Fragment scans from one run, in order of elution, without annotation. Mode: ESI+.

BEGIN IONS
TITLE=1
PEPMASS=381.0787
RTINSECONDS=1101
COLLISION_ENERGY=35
200.9995 100
219.0525 59
233.1444 10
247.0445 8
251.0730 31
265.0441 9
290.9556 38
319.1072 62
321.0246 11
336.9742 15
344.9885 9
351.1906 7
353.0395 6
363.0669 88
END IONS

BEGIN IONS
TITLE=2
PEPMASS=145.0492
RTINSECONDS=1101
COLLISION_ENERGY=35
98.9208 25
126.9179 100
END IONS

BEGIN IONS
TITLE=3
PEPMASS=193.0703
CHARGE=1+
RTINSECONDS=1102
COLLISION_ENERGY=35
128.9642 9
138.9767 3
146.0497 28
146.9413 100
156.8611 47
163.0630 3
174.9920 27
176.0059 4
END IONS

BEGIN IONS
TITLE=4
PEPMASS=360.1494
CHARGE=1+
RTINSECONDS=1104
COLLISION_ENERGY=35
126.9947 5
180.0826 6
198.1280 7
288.8047 15
300.1113 12
324.1172 22
324.9510 100
341.7293 16
342.7556 88
END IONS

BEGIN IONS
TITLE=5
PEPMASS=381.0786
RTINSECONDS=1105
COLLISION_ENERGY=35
130.0554 14
200.9401 70
219.0022 67
251.0195 23
252.1958 19
265.0304 8
290.9701 19
301.2624 7
319.1424 78
334.8955 13
345.0761 9
351.1055 7
363.0592 100
365.1524 11
END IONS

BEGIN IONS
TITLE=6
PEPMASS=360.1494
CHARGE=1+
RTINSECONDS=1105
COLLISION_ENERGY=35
246.3121 8
270.8940 19
273.0981 15
280.1782 7
289.9398 14
301.0813 18
316.2339 8
324.6832 17
325.3087 14
325.9850 83
341.1111 7
343.0488 100
343.9981 53
351.6570 8
END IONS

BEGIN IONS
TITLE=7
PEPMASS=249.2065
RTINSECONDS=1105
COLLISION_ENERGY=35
101.0164 4
114.8454 38
116.9028 10
172.9067 100
175.0256 10
203.1066 7
203.9426 4
221.1213 5
230.9789 39
232.0876 5
END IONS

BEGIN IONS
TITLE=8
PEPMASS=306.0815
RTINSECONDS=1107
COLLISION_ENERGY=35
129.9427 100
176.9587 6
260.1392 4
288.0625 12
END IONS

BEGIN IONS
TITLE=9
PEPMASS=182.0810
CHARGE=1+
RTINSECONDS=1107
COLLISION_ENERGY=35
135.9738 24
164.9522 100
END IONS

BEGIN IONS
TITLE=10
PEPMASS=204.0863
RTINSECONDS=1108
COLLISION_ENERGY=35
84.9297 20
96.0028 19
114.0059 62
125.9300 55
126.9374 14
137.9718 28
143.9124 25
145.0564 78
156.0620 17
158.0149 14
163.0471 18
167.9629 100
186.0203 73
187.0806 22
END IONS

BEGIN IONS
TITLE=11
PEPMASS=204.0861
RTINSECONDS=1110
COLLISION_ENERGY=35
59.9447 100
84.8659 19
95.9756 25
113.9799 57
126.0266 39
137.9603 21
144.9428 68
156.0765 25
158.0974 21
162.2032 13
162.9982 14
168.0466 89
186.0432 86
187.0629 31
END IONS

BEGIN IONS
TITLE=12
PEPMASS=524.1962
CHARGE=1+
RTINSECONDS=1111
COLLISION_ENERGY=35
164.9280 19
182.0868 100
395.0446 3
END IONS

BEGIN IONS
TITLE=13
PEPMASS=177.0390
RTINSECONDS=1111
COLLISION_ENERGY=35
94.8745 5
129.0011 7
140.9371 100
158.8277 5
END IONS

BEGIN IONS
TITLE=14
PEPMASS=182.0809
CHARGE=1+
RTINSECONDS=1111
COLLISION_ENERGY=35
135.9640 24
164.9674 100
END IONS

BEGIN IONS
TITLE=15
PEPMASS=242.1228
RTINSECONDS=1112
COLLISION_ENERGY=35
83.9422 14
127.9593 16
129.0348 11
144.1127 9
170.0737 5
183.0925 21
185.0750 5
188.9201 4
196.0625 59
197.1497 42
206.9348 7
214.1732 11
224.0307 100
224.8186 23
END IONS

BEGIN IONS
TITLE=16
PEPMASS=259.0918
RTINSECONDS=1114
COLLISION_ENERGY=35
130.0014 100
END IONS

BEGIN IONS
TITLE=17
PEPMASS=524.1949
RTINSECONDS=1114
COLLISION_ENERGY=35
165.0075 12
182.0278 100
END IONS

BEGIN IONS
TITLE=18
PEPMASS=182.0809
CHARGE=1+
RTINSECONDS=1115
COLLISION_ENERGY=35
136.0109 24
164.9290 100
END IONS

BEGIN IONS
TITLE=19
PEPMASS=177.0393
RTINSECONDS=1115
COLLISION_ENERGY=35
94.9624 5
129.0232 7
140.9353 100
158.8028 5
END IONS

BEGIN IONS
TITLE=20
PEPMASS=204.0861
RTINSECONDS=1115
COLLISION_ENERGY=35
85.0184 22
96.0277 25
113.9236 59
125.9795 53
137.9704 29
143.9694 12
145.0167 58
156.0964 29
158.0152 15
162.0328 16
163.0513 17
167.9628 98
185.9622 100
187.0167 24
END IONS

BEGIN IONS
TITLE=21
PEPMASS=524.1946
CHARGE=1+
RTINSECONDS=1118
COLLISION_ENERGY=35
165.0187 17
182.0367 100
394.8705 3
END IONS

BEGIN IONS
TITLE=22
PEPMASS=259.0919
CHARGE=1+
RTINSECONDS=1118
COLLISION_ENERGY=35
129.8869 100
241.1286 4
END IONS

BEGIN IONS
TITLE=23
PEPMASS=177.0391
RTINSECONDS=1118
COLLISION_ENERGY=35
94.9231 5
128.9404 7
140.8770 100
END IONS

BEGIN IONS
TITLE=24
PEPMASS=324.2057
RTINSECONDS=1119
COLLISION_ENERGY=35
212.0521 3
268.1428 100
END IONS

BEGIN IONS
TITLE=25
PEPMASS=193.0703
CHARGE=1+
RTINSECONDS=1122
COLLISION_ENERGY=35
128.9246 10
146.0866 33
146.9267 100
151.0217 3
156.9978 47
163.0379 7
165.1737 11
174.9290 35
176.0472 4
END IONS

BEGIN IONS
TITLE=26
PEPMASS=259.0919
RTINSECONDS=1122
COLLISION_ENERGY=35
129.9345 100
240.9902 5
END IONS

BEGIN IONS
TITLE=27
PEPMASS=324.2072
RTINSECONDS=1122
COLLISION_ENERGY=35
212.1584 3
268.1405 100
END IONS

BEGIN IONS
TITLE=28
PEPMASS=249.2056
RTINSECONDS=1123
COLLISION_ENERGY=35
100.9636 8
115.0347 26
116.9533 13
172.9456 100
175.0357 8
188.9387 3
193.0557 4
203.2370 6
204.2155 5
231.0371 33
232.0866 4
END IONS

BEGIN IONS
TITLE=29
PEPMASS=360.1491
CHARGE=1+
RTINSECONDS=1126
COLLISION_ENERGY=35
144.9383 4
162.8525 6
180.0855 5
258.9272 5
272.1221 3
276.7142 7
287.9224 3
288.8676 12
299.9556 17
307.0349 8
314.0156 6
324.1547 23
324.8351 90
342.6912 100
END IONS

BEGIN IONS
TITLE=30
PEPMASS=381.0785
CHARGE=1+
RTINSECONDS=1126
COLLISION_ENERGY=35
130.0879 10
200.9665 58
218.9568 76
251.1154 4
264.9861 7
291.0448 16
319.0361 32
320.9795 11
327.2471 4
334.9963 7
345.0434 11
351.2016 5
362.8731 100
365.0423 5
END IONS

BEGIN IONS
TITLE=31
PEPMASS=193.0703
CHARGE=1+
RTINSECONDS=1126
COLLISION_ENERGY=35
128.9525 8
138.9605 3
146.9119 100
156.8857 56
163.0218 7
174.8878 35
175.9798 4
END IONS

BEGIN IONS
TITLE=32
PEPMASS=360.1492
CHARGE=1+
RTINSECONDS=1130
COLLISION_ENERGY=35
126.9717 3
155.9238 3
162.8324 6
180.0643 5
267.9887 3
270.0732 4
272.1042 4
288.8515 12
300.0309 10
306.7075 11
312.0576 7
324.7798 100
342.8452 81
END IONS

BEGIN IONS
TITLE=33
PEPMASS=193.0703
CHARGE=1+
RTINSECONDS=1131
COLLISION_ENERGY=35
128.9499 10
138.9901 4
146.1375 38
147.0164 100
156.9087 61
163.0913 5
164.0931 3
164.8843 20
174.8921 33
176.0079 7
END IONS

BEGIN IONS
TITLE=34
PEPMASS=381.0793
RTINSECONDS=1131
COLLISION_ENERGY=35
201.0413 79
219.0184 54
233.8026 11
246.9652 7
251.1606 16
290.7705 14
319.0152 55
320.9959 24
323.1803 7
326.7053 7
337.1779 12
344.9976 20
351.1698 7
363.0157 100
END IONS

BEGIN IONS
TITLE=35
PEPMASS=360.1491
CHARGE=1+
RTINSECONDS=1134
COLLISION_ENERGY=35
126.9642 5
163.0263 4
180.1020 14
197.9596 9
259.0458 5
276.8918 5
289.1017 13
297.6965 5
300.0803 12
306.7943 11
324.2181 24
324.9984 81
341.4053 20
342.7735 100
END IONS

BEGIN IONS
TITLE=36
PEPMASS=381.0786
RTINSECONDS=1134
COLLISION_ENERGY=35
130.0259 12
182.1259 5
201.0190 37
219.0204 39
251.1015 18
252.0388 11
275.1343 10
285.1187 5
291.0161 15
319.0726 41
335.0503 12
345.0042 10
351.1007 8
362.9618 100
END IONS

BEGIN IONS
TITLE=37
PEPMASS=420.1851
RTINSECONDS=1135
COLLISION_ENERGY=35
136.0335 7
165.0462 17
182.0634 100
402.2204 3
END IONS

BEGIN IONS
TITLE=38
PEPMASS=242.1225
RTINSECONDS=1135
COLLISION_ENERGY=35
84.1180 7
115.9190 6
127.9696 10
129.0696 4
144.0041 7
183.1069 22
196.1087 46
197.0185 31
200.9625 7
206.0351 10
207.0308 7
214.1193 9
223.9963 100
224.9057 21
END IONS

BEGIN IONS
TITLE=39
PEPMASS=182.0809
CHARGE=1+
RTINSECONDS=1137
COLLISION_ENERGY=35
135.9754 25
164.9369 100
END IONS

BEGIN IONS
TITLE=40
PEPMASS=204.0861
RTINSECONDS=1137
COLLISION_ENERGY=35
59.9017 100
84.9449 20
95.9001 19
113.9130 67
125.9921 48
138.0207 26
144.0639 24
144.9565 98
156.0070 23
158.1163 14
162.9187 21
168.1279 93
186.0735 88
187.0629 32
END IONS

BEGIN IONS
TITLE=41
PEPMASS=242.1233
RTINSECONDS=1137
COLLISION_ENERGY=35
84.9733 6
126.1136 5
127.9585 18
144.1284 9
168.1825 8
177.0692 6
183.0634 27
184.9274 5
196.1506 76
197.1526 31
201.0482 6
214.1401 16
223.9976 100
225.0262 40
END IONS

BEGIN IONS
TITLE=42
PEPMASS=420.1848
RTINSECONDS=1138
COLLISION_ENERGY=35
136.0356 6
165.0403 15
181.9772 100
END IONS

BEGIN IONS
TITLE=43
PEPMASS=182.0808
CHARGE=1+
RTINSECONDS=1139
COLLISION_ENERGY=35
135.9607 23
164.9261 100
END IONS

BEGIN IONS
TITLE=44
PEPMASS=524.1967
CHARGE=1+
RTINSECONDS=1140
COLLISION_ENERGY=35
165.0196 15
181.9984 100
END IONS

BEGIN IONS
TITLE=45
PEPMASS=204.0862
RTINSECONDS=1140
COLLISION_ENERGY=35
59.8898 97
84.9628 24
95.9726 20
113.9269 66
125.9603 43
126.9564 12
137.9346 22
144.0148 30
144.9732 100
156.0878 30
163.0448 28
167.9467 89
185.9724 89
187.0468 38
END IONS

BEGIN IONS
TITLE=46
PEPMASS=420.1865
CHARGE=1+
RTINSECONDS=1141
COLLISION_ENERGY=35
136.0459 6
165.0728 18
182.0940 100
END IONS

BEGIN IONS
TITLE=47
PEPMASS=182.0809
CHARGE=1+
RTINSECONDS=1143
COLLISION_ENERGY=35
135.9857 24
164.9643 100
END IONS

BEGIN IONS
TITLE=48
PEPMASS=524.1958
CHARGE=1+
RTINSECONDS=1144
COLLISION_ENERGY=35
164.8885 14
182.0252 100
END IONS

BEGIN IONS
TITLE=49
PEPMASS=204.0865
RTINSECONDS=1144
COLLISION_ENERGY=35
59.9427 100
84.9470 20
95.9632 18
113.9378 72
126.0004 56
127.0404 12
138.0690 15
144.0516 29
145.0104 70
156.0716 20
163.0144 21
167.9554 91
185.9990 82
187.0076 30
END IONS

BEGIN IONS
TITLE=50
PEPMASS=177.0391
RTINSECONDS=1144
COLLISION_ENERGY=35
129.0236 6
140.9099 100
END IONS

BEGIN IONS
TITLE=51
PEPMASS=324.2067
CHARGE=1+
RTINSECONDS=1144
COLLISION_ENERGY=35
212.0057 3
268.1004 100
END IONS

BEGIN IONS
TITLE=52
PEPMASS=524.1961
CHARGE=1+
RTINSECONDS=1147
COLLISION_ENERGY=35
164.9774 17
182.0679 100
END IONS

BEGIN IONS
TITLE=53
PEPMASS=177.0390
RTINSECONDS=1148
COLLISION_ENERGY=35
94.8878 5
129.0056 7
140.8939 100
158.8052 5
END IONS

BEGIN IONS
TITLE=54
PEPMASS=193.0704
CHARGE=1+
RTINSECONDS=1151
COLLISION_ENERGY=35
129.0554 6
146.1688 23
146.9675 100
156.9500 46
163.0480 6
165.0694 8
174.9505 31
176.1143 3
END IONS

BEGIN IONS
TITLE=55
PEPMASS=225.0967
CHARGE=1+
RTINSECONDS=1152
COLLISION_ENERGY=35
104.9803 12
146.9773 9
165.1475 5
169.0311 4
179.0961 11
181.1167 7
182.9454 4
183.9459 11
189.0542 10
196.9733 6
206.9657 100
208.0031 10
209.0558 49
210.9760 4
END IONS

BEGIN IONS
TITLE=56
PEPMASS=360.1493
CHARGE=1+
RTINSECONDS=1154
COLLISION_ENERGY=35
127.0415 6
162.8426 6
179.9482 4
198.0849 4
289.0236 10
300.2263 7
306.6707 11
314.0617 4
323.9766 8
324.8729 100
341.4205 12
342.1191 4
342.7625 61
END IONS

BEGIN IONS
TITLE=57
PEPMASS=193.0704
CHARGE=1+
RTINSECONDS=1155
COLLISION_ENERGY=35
116.9825 4
129.0122 7
146.9404 100
156.8577 51
162.9234 6
164.8462 19
175.0313 29
176.0803 5
END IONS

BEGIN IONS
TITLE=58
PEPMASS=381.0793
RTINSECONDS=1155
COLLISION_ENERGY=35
130.0687 22
131.1457 14
200.8149 96
218.9824 78
233.9723 16
251.1819 23
265.0492 31
291.0407 13
319.0284 63
320.9915 14
334.9718 18
345.0983 15
351.1316 25
362.9909 100
END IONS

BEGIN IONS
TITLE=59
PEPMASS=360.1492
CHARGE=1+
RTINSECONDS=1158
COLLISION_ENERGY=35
162.9563 4
198.1582 5
280.2195 3
288.8704 15
296.0824 5
299.8682 10
307.0140 4
322.7172 3
324.6914 100
341.1546 7
341.7868 20
342.8995 59
END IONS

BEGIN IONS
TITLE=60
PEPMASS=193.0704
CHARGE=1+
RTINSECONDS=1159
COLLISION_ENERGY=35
129.0007 8
137.0820 3
147.0156 100
156.8752 58
163.0351 5
164.8942 21
174.9104 35
176.0704 4
END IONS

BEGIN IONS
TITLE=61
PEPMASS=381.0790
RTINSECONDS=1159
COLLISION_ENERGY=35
200.9909 41
219.0534 76
251.1072 9
274.9955 13
290.9930 24
292.7301 8
307.1268 12
318.9785 62
321.0918 7
326.3840 8
335.3430 9
344.7988 8
353.0977 7
363.0001 100
END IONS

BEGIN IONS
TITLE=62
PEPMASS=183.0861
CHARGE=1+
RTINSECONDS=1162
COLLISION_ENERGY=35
68.8982 3
129.0408 9
136.0002 5
136.9609 15
141.9148 17
146.9703 50
164.9692 100
165.9655 65
END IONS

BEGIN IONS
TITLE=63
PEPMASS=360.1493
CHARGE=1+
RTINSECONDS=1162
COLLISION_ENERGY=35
127.0454 6
162.9100 5
180.0606 7
198.1402 7
276.8080 10
288.7085 15
299.9132 10
306.8653 9
311.9643 5
323.9620 9
324.8456 100
340.6751 5
341.7282 18
342.9208 89
END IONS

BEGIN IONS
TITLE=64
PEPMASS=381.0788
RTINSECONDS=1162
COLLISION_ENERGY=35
129.9497 15
200.9543 48
219.0328 100
251.0497 15
261.0610 11
265.1100 16
291.0184 53
319.0816 87
321.0326 10
334.9692 19
345.1327 11
351.0639 25
362.8364 94
366.3247 10
END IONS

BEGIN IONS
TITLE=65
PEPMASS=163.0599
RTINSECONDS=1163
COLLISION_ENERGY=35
61.0445 4
85.0112 6
89.0732 12
102.9921 23
104.8976 3
107.0725 39
116.9519 68
119.0885 7
121.1432 20
126.8864 11
133.0375 4
135.0597 24
144.9434 100
END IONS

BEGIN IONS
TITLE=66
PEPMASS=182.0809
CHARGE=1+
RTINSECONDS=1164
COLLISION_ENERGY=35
135.9897 24
164.9498 100
END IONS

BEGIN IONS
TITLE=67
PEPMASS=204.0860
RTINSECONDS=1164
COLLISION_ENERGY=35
84.9928 20
95.9668 17
114.0127 66
125.9317 51
138.0417 28
144.0646 27
145.0557 70
156.0545 28
157.8999 11
162.1421 20
163.0029 32
168.0237 100
186.0349 90
186.9782 41
END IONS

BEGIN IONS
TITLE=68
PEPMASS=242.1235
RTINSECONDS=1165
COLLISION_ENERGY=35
83.9099 7
84.9706 4
116.0217 7
127.9193 7
177.0960 9
183.0313 31
185.0780 6
195.9975 44
197.0992 15
200.1443 8
201.0656 10
206.2351 16
223.9943 100
224.9523 24
END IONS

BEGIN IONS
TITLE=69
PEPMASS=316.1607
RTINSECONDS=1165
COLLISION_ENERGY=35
129.9512 10
154.0186 15
177.1981 5
182.1835 12
248.9284 5
269.9357 14
271.0821 18
275.0583 16
280.7033 6
285.8437 5
288.2005 8
298.2356 54
298.9229 100
301.0325 11
END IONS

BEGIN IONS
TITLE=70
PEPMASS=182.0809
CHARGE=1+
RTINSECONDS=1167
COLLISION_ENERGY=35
136.0014 24
164.9535 100
END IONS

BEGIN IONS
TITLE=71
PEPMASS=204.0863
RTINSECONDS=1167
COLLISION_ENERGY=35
59.9356 98
96.0094 24
113.9553 68
125.9914 50
126.9149 11
138.0206 23
143.9787 27
144.9925 79
156.0199 33
161.9637 9
163.0147 29
167.9664 100
185.9974 82
187.0773 36
END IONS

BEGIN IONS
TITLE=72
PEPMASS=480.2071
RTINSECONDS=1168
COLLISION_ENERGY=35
136.0359 4
146.9585 3
165.0540 20
182.0748 100
END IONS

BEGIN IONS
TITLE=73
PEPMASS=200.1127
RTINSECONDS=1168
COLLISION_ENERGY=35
68.9221 3
81.0824 3
111.9899 3
122.1264 4
126.0756 4
152.0532 7
154.1137 19
156.0728 5
158.8058 13
160.0774 3
164.0118 14
172.1020 13
181.9777 100
182.9932 37
END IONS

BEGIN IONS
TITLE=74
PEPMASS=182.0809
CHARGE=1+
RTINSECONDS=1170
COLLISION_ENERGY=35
135.9878 23
164.9022 100
END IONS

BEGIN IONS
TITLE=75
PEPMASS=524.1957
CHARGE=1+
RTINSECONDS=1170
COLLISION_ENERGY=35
164.9492 17
182.0209 100
361.7712 3
END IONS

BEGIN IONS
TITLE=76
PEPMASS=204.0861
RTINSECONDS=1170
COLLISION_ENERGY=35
84.9702 17
95.9837 15
113.9436 51
126.0329 49
138.0632 22
144.0071 19
145.0343 72
156.0510 33
157.8638 14
161.9729 15
163.0652 24
167.9581 100
185.9720 92
186.9839 37
END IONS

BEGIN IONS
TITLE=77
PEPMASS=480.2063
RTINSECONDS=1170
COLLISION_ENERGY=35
135.8965 3
147.0543 4
164.9439 15
182.0448 100
END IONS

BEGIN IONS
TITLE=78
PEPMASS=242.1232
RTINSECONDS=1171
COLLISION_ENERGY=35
84.0662 9
115.8961 4
127.9842 8
168.0307 5
171.9491 6
182.8732 25
196.0216 44
197.0655 15
200.1978 6
200.9318 7
214.0330 11
221.2325 5
224.0294 100
224.8727 20
END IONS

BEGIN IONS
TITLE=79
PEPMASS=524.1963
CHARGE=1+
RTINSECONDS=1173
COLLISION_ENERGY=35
164.9632 12
182.0492 100
END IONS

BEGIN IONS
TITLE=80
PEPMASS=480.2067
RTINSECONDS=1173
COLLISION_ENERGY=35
147.0415 4
165.0628 16
182.0886 100
END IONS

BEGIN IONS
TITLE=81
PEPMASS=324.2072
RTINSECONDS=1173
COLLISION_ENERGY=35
268.1145 100
END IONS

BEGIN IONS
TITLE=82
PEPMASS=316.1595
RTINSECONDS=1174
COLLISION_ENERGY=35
118.9740 13
129.9894 17
136.9940 100
159.1416 14
182.1384 41
186.9357 19
213.1832 12
253.2778 12
270.1054 44
274.9462 77
288.1040 13
294.9967 20
297.3102 69
301.2271 19
END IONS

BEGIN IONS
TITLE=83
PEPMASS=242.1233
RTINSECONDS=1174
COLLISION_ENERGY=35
83.9974 3
128.0486 8
143.9203 5
169.9010 5
182.1724 6
183.0744 37
185.2272 6
196.1005 31
197.1444 16
198.0377 6
207.0166 9
214.1808 7
223.9257 100
225.0012 19
END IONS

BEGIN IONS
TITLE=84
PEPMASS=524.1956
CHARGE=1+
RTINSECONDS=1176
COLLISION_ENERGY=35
165.0361 17
182.0204 100
END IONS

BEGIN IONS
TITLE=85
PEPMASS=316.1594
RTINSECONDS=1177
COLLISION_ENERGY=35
129.9668 5
136.9786 29
154.0799 3
182.1964 5
252.9217 3
254.0246 4
270.1343 9
275.0101 17
281.0007 4
287.8831 4
297.9127 37
298.7280 100
301.1961 3
302.1144 5
END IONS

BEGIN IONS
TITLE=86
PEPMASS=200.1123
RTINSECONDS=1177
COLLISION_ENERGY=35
68.9234 6
84.0071 9
97.0576 6
122.0935 10
135.9215 8
152.1006 14
153.9289 19
158.0437 17
159.0201 11
164.1195 11
169.9913 14
172.0668 20
182.0565 100
182.9860 49
END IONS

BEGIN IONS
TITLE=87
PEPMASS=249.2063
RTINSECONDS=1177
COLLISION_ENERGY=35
100.9193 5
115.0734 27
116.9359 16
173.0346 100
174.9241 9
188.9201 4
192.9953 3
202.9651 6
204.0963 3
221.1314 5
231.0710 26
232.1128 5
END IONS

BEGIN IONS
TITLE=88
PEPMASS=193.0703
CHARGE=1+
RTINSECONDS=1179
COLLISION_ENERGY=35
119.0372 4
128.9578 10
137.0355 3
147.0335 100
156.9488 53
162.8895 8
163.9654 4
164.9078 19
175.0009 35
176.0810 6
END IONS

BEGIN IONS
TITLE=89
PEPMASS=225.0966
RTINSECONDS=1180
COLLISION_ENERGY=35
104.8979 5
118.8855 5
147.0606 4
161.0611 4
165.0687 5
179.0733 6
181.1640 3
182.9335 7
183.9565 13
189.0238 7
197.0998 7
207.0890 100
207.9880 10
209.1175 42
END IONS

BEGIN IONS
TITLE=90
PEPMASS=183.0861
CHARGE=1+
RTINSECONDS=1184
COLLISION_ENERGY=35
68.9622 4
111.0303 3
129.0350 9
136.0026 3
137.0141 13
141.8399 20
147.0593 54
164.9819 100
166.0594 58
END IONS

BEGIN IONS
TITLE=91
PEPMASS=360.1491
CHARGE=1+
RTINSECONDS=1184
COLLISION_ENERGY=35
126.9774 5
197.9905 4
288.9742 19
306.8384 6
314.8508 5
324.1111 19
324.8358 82
341.1897 11
342.7620 100
END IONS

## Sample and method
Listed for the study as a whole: Petroselinum crispum, blank sample
Acquired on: LTQ-FT (Thermo Fisher Scientific)
Sample: treatment: greenhouse grown; organism: Petroselinum crispum; cultivar: Paramount; tissue: shoot
Data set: LC-MS analysis of parsley
Accession: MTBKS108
